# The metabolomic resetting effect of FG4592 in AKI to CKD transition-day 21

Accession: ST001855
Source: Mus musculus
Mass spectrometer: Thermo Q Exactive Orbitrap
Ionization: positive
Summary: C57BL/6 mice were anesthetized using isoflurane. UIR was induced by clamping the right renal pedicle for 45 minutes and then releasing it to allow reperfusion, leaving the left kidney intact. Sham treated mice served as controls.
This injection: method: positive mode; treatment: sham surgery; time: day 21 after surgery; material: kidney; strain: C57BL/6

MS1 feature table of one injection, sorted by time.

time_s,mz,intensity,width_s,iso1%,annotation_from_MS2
31,98.5,1.9e7,3,-,
31,104.1,1.3e7,3,5,
31,397.4,4.0e6,3,30,
34,100.1,3.2e7,5,5,
34,279.2,1.7e7,4,-,
34,127.0,7.3e6,5,7,
34,144.1,5.2e6,7,8,C7H14NO2+
35,149.0,1.9e7,6,9,
35,104.1,1.6e7,4,3,
35,130.0,8.7e6,7,-,
35,145.0,5.9e6,27,15,C6H9O4+
35,170.0,5.2e6,7,-,
35,200.0,4.9e6,10,-,
35,159.0,4.6e6,37,-,
35,144.1,3.7e6,6,11,
36,100.1,3.5e7,6,5,
36,149.0,2.1e7,7,8,
36,279.2,2.0e7,9,-,
36,127.0,6.6e6,4,6,
38,100.1,3.4e7,7,5,
38,279.2,2.0e7,7,-,
39,149.0,2.2e7,4,-,
39,104.1,6.6e6,16,7,
41,130.0,8.0e6,5,10,
41,127.0,6.5e6,14,6,
42,149.0,2.4e7,4,-,
45,149.0,2.3e7,4,-,
46,100.1,3.9e7,14,5,
46,279.2,2.5e7,14,-,
46,130.0,8.1e6,7,6,
48,118.1,5.0e6,23,8,
49,127.0,5.6e6,7,8,
51,149.0,2.6e7,7,-,
51,130.0,7.1e6,7,4,
54,279.2,2.5e7,28,18,
55,100.1,3.6e7,9,-,
55,279.2,2.5e7,6,18,
55,118.1,5.0e6,10,10,
55,324.2,4.8e6,37,-,C18H30NO4+
55,127.0,4.6e6,12,9,
